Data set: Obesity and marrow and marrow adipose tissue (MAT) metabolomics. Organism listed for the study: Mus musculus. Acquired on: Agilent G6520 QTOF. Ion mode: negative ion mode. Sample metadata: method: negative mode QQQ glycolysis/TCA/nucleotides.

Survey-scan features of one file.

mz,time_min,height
516.713,13.37,2.6e3
590.656,13.37,1.6e3
824.571,13.37,1.5e3
255.052,13.39,4.1e3
220.939,13.39,3.7e3
582.686,13.39,1.8e3
424.820,13.39,1.7e3
481.357,13.41,1.8e3
594.662,13.41,1.7e3
382.820,13.42,2.7e3
310.870,13.42,2.4e3
644.668,13.42,1.6e3
434.766,13.42,1.6e3
292.826,13.46,1.6e3
776.564,13.46,1.5e3
233.077,13.49,2.1e3
492.702,13.49,1.8e3
456.758,13.51,3.0e3
274.106,13.51,2.6e3
522.730,13.51,2.6e3
476.721,13.51,2.5e3
402.787,13.51,2.3e3
271.032,13.51,1.9e3
550.661,13.51,1.9e3
654.624,13.51,1.7e3
270.839,13.52,2.5e3
310.866,13.52,2.3e3
370.757,13.52,2.3e3
540.704,13.52,2.0e3
448.788,13.52,1.9e3
590.648,13.52,1.7e3
614.644,13.52,1.6e3
309.105,13.54,2.6e3
363.256,13.54,1.8e3
660.641,13.54,1.6e3
238.906,13.56,1.7e3
455.250,13.57,2.4e3
840.541,13.57,2.0e3
238.909,13.59,2.4e3
312.795,13.59,1.8e3
238.863,13.61,2.6e3
376.819,13.61,2.6e3
507.227,13.61,2.2e3
215.065,13.61,2.0e3
272.835,13.61,1.9e3
434.756,13.61,1.8e3
262.622,13.62,2.9e3
392.787,13.64,2.7e3
528.267,13.64,2.1e3
236.914,13.66,4.0e3
370.753,13.66,2.4e3
318.860,13.67,4.5e3
238.861,13.69,2.4e3
858.518,13.69,1.7e3
374.827,13.69,1.7e3
792.543,13.69,1.6e3
612.645,13.71,2.3e3
536.702,13.71,1.6e3
418.766,13.72,2.6e3
554.681,13.72,2.3e3
492.699,13.72,2.1e3
644.656,13.74,1.6e3
272.833,13.76,2.9e3
278.924,13.76,2.4e3
368.830,13.76,2.0e3
290.800,13.76,1.9e3
386.802,13.76,1.8e3
760.595,13.76,1.8e3
366.842,13.76,1.6e3
322.829,13.76,1.6e3
518.705,13.76,1.6e3
718.604,13.76,1.6e3
376.817,13.77,2.8e3
196.905,13.77,2.7e3
424.814,13.77,1.9e3
412.742,13.77,1.9e3
498.746,13.77,1.9e3
366.846,13.77,1.8e3
574.678,13.77,1.8e3
506.747,13.77,1.6e3
302.891,13.79,3.6e3
254.883,13.79,2.6e3
288.804,13.79,2.5e3
270.840,13.79,2.3e3
402.785,13.79,2.1e3
180.951,13.79,2.0e3
578.695,13.79,1.8e3
360.832,13.79,1.7e3
400.790,13.80,4.2e3
410.747,13.80,3.2e3
532.689,13.80,2.4e3
534.684,13.80,1.8e3
824.554,13.80,1.7e3
450.757,13.80,1.7e3
134.943,13.80,1.6e3
450.752,13.82,1.7e3
562.720,13.82,1.6e3
524.717,13.82,1.6e3
260.881,13.84,5.4e3
354.780,13.84,3.1e3
